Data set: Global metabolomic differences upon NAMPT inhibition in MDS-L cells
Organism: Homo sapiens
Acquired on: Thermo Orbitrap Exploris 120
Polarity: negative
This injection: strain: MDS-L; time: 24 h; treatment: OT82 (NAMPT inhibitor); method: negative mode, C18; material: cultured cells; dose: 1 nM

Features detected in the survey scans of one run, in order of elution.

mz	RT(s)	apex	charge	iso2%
336.887	34	8.8e4	-	-
290.965	34	8.5e4	-	-
274.904	34	7.0e4	-	-
238.981	34	5.2e4	-	-
269.934	34	4.1e4	-	-
99.045	34	3.6e4	-	-
162.056	34	3.6e4	-	-
282.020	34	3.2e4	-	-
121.030	34	1.4e5	-	-
630.818	34	9.9e4	-	-
348.843	34	6.0e4	-	-
251.962	34	3.0e4	-	-
159.528	34	1.2e5	-	-
536.069	34	8.1e4	-	-
288.947	34	3.7e4	-	-
418.039	35	2.4e5	-	-
268.937	35	2.3e5	-	-
230.991	35	2.3e5	-	-
132.900	35	1.8e5	-	-
308.978	35	1.6e5	-	-
93.021	35	1.5e5	-	-
368.999	35	1.5e5	-	-
318.424	35	1.3e5	-	-
137.892	35	1.2e5	-	-
532.841	35	1.2e5	-	-
486.919	35	1.1e5	-	-
192.959	35	1.1e5	-	-
116.035	35	9.8e4	-	-
567.052	35	7.3e4	-	-
216.051	35	7.2e4	-	-
807.099	35	6.2e4	-	-
422.088	35	6.0e4	-	-
709.122	35	3.1e5	-	-
230.530	35	2.4e5	-	-
607.078	35	2.1e5	-	-
613.139	35	1.8e5	-	-
305.028	35	1.5e5	-	-
198.893	35	1.5e5	-	-
472.977	35	9.4e4	-	-
261.073	35	7.9e4	-	-
646.783	35	7.8e4	-	-
481.977	35	3.8e5	-	-
388.944	35	2.4e5	-	-
178.884	35	2.3e5	-	-
148.033	35	1.1e5	-	-
269.436	35	2.4e5	-	-
282.963	35	1.7e5	-	-
175.038	35	1.3e5	-	-
240.051	35	1.2e5	-	-
266.958	35	1.1e5	-	-
462.067	35	9.6e4	-	-
325.520	35	9.0e4	-	-
97.959	35	7.6e4	-	-
612.148	36	3.6e5	-	-
254.913	36	2.3e5	-	-
512.823	36	2.1e5	-	-
706.813	36	1.4e5	-	-
414.846	36	1.3e5	-	-
338.067	36	1.3e5	-	-
905.075	36	8.7e4	-	-
402.011	36	3.6e5	-	-
445.053	36	2.2e5	-	-
242.080	36	2.1e5	-	-
642.774	36	2.0e5	-	-
269.987	36	1.8e5	-	-
393.010	36	9.9e4	-	-
579.955	36	9.5e4	-	-
98.956	36	4.0e5	-	-
417.021	36	2.3e5	-	-
120.032	36	1.4e5	-	-
414.887	36	1.3e5	-	-
402.063	36	8.8e4	-	-
684.831	37	4.0e5	-	-
145.014	37	3.3e5	-	-
545.795	37	3.1e5	-	-
769.920	37	2.8e5	-	-
629.896	37	2.3e5	-	-
364.944	37	1.9e5	-	-
500.972	37	1.6e5	-	-
464.937	37	1.5e5	-	-
290.775	37	1.5e5	-	-
329.938	37	1.5e5	-	-
85.004	37	1.4e5	-	-
173.011	37	1.3e5	-	-
804.789	37	1.1e5	-	-
531.920	37	4.1e5	-	-
387.010	37	3.9e5	-	-
446.820	37	3.2e5	-	-
288.778	37	2.9e5	-	-
156.030	37	2.5e5	-	-
288.448	37	2.2e5	-	-
102.056	37	2.0e5	-	-
175.025	37	1.8e5	-	-
232.902	37	1.5e5	-	-
212.981	37	1.5e5	-	-
196.933	37	1.4e5	-	-
163.025	37	1.3e5	-	-
820.756	37	8.7e4	-	-
111.009	37	3.4e5	-	-
433.943	37	2.9e5	-	-
173.009	37	2.1e5	-	-
454.976	37	1.8e5	-	-
343.020	37	1.7e5	-	-
305.028	37	1.4e5	-	-
250.973	37	1.1e5	-	-
782.809	37	1.1e5	-	-
280.450	37	3.9e5	-	-
425.081	37	3.7e5	-	-
510.847	37	2.9e5	-	-
603.966	37	1.9e5	-	-
82.972	37	1.6e5	-	-
523.058	37	1.3e5	-	-
142.975	37	1.2e5	-	-
722.778	38	2.6e5	-	-
758.860	38	1.7e5	-	-
544.797	38	1.5e5	-	-
312.860	38	1.4e5	-	-
225.841	38	3.7e5	-	-
313.044	38	3.4e5	-	-
229.012	38	2.5e5	-	-
220.033	38	2.2e5	-	-
197.022	38	2.1e5	-	-
80.963	38	1.9e5	-	-
448.815	38	1.7e5	-	-
189.864	38	3.5e5	-	-
252.893	38	3.1e5	-	-
245.043	38	2.7e5	-	-
227.838	38	2.5e5	-	-
289.838	38	1.6e5	-	-
144.870	38	3.1e5	-	-
201.071	38	2.0e5	-	-
164.838	39	2.9e5	-	-
238.863	39	3.0e5	-	-
758.493	39	4.0e5	-	-
672.554	39	3.4e5	-	-
147.959	39	2.8e5	-	-
640.547	40	4.1e5	-	-
80.975	40	2.5e5	-	-
450.665	40	2.3e5	-	-
610.640	40	2.7e5	-	-
236.931	40	3.9e5	-	-
304.853	40	3.1e5	-	-
217.048	40	2.8e5	-	-
124.007	40	2.6e5	-	-
476.909	41	3.0e5	-	-
558.912	41	2.5e5	-	-
782.866	41	2.3e5	-	-
466.863	41	2.2e5	-	-
344.979	41	3.8e5	-	-
336.947	41	3.2e5	-	-
710.893	41	3.2e5	-	-
254.926	41	3.1e5	-	-
556.915	41	2.7e5	-	-
410.901	41	2.4e5	-	-
418.933	41	2.1e5	-	-
642.823	41	1.8e5	-	-
830.956	41	3.7e5	-	-
520.914	41	3.7e5	-	-
506.919	41	3.6e5	-	-
356.908	41	3.4e5	-	-
246.895	41	3.2e5	-	-
588.940	41	2.9e5	-	-
424.898	41	2.6e5	-	-
638.918	41	2.6e5	-	-
734.853	41	2.5e5	-	-
668.863	41	2.5e5	-	-
426.982	41	2.4e5	-	-
736.933	41	2.4e5	-	-
129.006	41	2.1e5	-	-
284.916	41	1.9e5	-	-
660.876	41	1.8e5	-	-
508.985	41	1.7e5	-	-
246.075	41	3.9e5	-	-
130.944	41	3.8e5	-	-
806.911	41	3.6e5	-	-
572.910	41	3.2e5	-	-
668.908	41	2.8e5	-	-
662.963	41	2.7e5	-	-
682.924	41	2.5e5	-	-
500.953	41	2.5e5	-	-
275.054	41	2.4e5	-	-
586.905	41	2.3e5	-	-
225.024	41	2.1e5	-	-
724.826	41	2.1e5	-	-
794.892	41	1.6e5	-	-
227.065	41	1.6e5	-	-
528.947	42	3.9e5	-	-
600.921	42	3.6e5	-	-
668.929	42	3.4e5	-	-
678.975	42	3.0e5	-	-
482.875	42	2.9e5	-	-
418.950	42	2.8e5	-	-
299.099	42	2.6e5	-	-
602.900	42	2.3e5	-	-
816.940	42	2.2e5	-	-
359.998	42	2.2e5	-	-
312.885	42	1.9e5	-	-
596.954	42	4.1e5	-	-
748.870	42	3.5e5	-	-
462.938	42	3.4e5	-	-
342.895	42	2.9e5	-	-
336.930	42	2.9e5	-	-
702.026	42	2.7e5	-	-
626.962	42	2.6e5	-	-
734.937	42	2.6e5	-	-
602.918	42	2.1e5	-	-
818.937	42	2.0e5	-	-
267.966	42	1.9e5	-	-
740.882	42	1.9e5	-	-
584.863	42	3.6e5	-	-
506.901	42	3.2e5	-	-
652.851	42	2.5e5	-	-
610.949	42	2.5e5	-	-
667.952	42	1.9e5	-	-
446.943	43	4.0e5	-	-
758.898	43	3.4e5	-	-
840.901	43	3.1e5	-	-
438.893	43	2.8e5	-	-
320.913	43	2.7e5	-	-
186.939	43	2.2e5	-	-
460.933	43	1.8e5	-	-
744.880	43	1.5e5	-	-
788.886	43	1.3e5	-	-
380.953	43	4.1e5	-	-
758.981	43	3.7e5	-	-
388.959	43	3.2e5	-	-
706.885	43	3.0e5	-	-
854.999	43	3.0e5	-	-
808.908	43	2.5e5	-	-
750.867	43	2.1e5	-	-
654.847	43	2.0e5	-	-
530.943	43	2.0e5	-	-
816.856	43	2.0e5	-	-
818.854	43	1.5e5	-	-
870.890	43	1.4e5	-	-
752.909	43	1.4e5	-	-
830.873	43	3.3e5	-	-
726.822	43	2.3e5	-	-
570.848	43	2.1e5	-	-
638.886	43	2.0e5	-	-
199.979	43	1.1e5	-	-
296.953	43	3.4e5	-	-
238.968	43	2.7e5	-	-
588.903	43	2.6e5	-	-
378.930	43	2.3e5	-	-
544.941	43	2.2e5	-	-
380.927	43	1.7e5	-	-
118.952	43	1.5e5	-	-
813.015	43	1.4e5	-	-
484.978	44	3.7e5	-	-
306.956	44	3.0e5	-	-
342.979	44	2.4e5	-	-
684.921	44	2.0e5	-	-
402.916	44	1.7e5	-	-
118.977	44	1.3e5	-	-
618.936	44	3.9e5	-	-
594.892	44	3.0e5	-	-
156.965	44	1.9e5	-	-
725.905	44	1.8e5	-	-
649.910	44	1.7e5	-	-
644.819	44	1.6e5	-	-
888.833	44	1.6e5	-	-
448.922	44	1.5e5	-	-
677.982	44	1.5e5	-	-
683.904	44	1.3e5	-	-
828.879	44	1.1e5	-	-
362.899	44	9.6e4	-	-
386.943	44	4.0e5	-	-
706.968	44	3.6e5	-	-
296.927	44	3.1e5	-	-
404.971	44	2.5e5	-	-
912.876	44	2.5e5	-	-
610.904	44	2.4e5	-	-
774.912	44	2.3e5	-	-
692.952	44	1.6e5	-	-
637.888	44	1.6e5	-	-
140.012	44	1.1e5	-	-
670.906	44	2.3e5	-	-
832.870	44	2.2e5	-	-
719.932	44	1.8e5	-	-
298.924	44	1.7e5	-	-
624.882	44	1.5e5	-	-
609.908	44	1.5e5	-	-
759.899	44	1.3e5	-	-
76.959	44	1.2e5	-	-
854.917	45	4.1e5	-	-
676.895	45	3.6e5	-	-
626.944	45	2.5e5	-	-
552.946	45	2.0e5	-	-
701.942	45	1.6e5	-	-
782.943	45	3.6e5	-	-
74.962	45	3.1e5	-	-
812.932	45	1.9e5	-	-
708.966	45	1.6e5	-	-
590.942	45	1.4e5	-	-
621.930	45	1.3e5	-	-
816.856	45	1.2e5	-	-
864.946	45	2.3e5	-	-
650.908	45	1.9e5	-	-
484.920	45	1.8e5	-	-
678.957	45	1.2e5	-	-
544.959	45	2.9e5	-	-
754.947	45	1.7e5	-	-
716.913	45	1.4e5	-	-
662.931	45	1.2e5	-	-
743.934	45	1.2e5	-	-
692.973	46	2.9e5	-	-
648.926	46	2.4e5	-	-
702.935	46	2.1e5	-	-
708.947	46	1.9e5	-	-
673.953	46	1.9e5	-	-
579.929	46	1.8e5	-	-
470.962	46	1.8e5	-	-
894.935	46	1.6e5	-	-
538.928	46	1.6e5	-	-
442.001	46	1.5e5	-	-
773.999	46	1.4e5	-	-
730.929	46	2.8e5	-	-
591.951	46	2.6e5	-	-
620.931	46	2.4e5	-	-
774.995	46	2.2e5	-	-
322.968	46	2.8e5	-	-
707.947	46	2.2e5	-	-
788.971	46	1.7e5	-	-
625.944	46	1.5e5	-	-
836.951	46	1.5e5	-	-
672.944	46	1.5e5	-	-
789.949	46	1.3e5	-	-
671.961	46	1.0e5	-	-
960.963	47	2.3e5	-	-
789.992	47	1.8e5	-	-
686.955	47	1.6e5	-	-
749.951	47	1.4e5	-	-
173.104	47	1.3e5	-	-
180.059	47	9.6e4	-	-
740.935	47	9.0e4	-	-
719.970	47	3.3e5	-	-
755.998	47	2.4e5	-	-
726.977	47	2.4e5	-	-
767.979	47	2.3e5	-	-
801.973	47	1.9e5	-	-
562.971	47	1.8e5	-	-
784.030	47	1.8e5	-	-
947.032	47	1.7e5	-	-
227.065	47	1.6e5	-	-
727.958	47	1.4e5	-	-
919.959	47	1.3e5	-	-
902.922	47	1.3e5	-	-
554.040	47	1.2e5	-	-
113.993	47	2.6e5	-	-
129.006	47	2.0e5	-	-
808.981	47	1.5e5	-	-
777.967	47	1.5e5	-	-
606.008	47	1.4e5	-	-
652.962	47	1.3e5	-	-
306.981	47	3.1e5	-	-
685.976	47	2.9e5	-	-
603.973	47	2.9e5	-	-
961.048	47	2.3e5	-	-
802.953	47	2.2e5	-	-
606.999	47	2.1e5	-	-
895.018	47	2.0e5	-	-
553.012	47	1.9e5	-	-
456.972	47	1.9e5	-	-
621.025	47	1.7e5	-	-
592.028	47	1.6e5	-	-
775.965	47	1.6e5	-	-
838.002	47	1.5e5	-	-
779.960	47	1.5e5	-	-
820.962	47	1.5e5	-	-
611.960	47	1.3e5	-	-
145.062	47	1.3e5	-	-
225.062	48	2.7e5	-	-
904.010	48	2.4e5	-	-
457.018	48	2.3e5	-	-
93.021	48	1.5e5	-	-
643.982	48	1.4e5	-	-
676.993	48	1.4e5	-	-
751.482	48	1.4e5	-	-
119.035	48	1.3e5	-	-
479.978	48	1.0e5	-	-
635.040	48	3.5e5	-	-
577.010	48	3.0e5	-	-
712.963	48	2.6e5	-	-
428.977	48	2.4e5	-	-
682.973	48	2.3e5	-	-
731.033	48	2.3e5	-	-
688.973	48	2.3e5	-	-
398.987	48	2.0e5	-	-
553.992	48	2.0e5	-	-
656.956	48	1.8e5	-	-
880.048	48	1.8e5	-	-
538.975	48	1.8e5	-	-
316.984	48	1.8e5	-	-
322.000	48	1.7e5	-	-
615.954	48	1.5e5	-	-
720.950	48	1.3e5	-	-
232.966	48	1.3e5	-	-
645.016	48	1.2e5	-	-
802.516	48	1.2e5	-	-
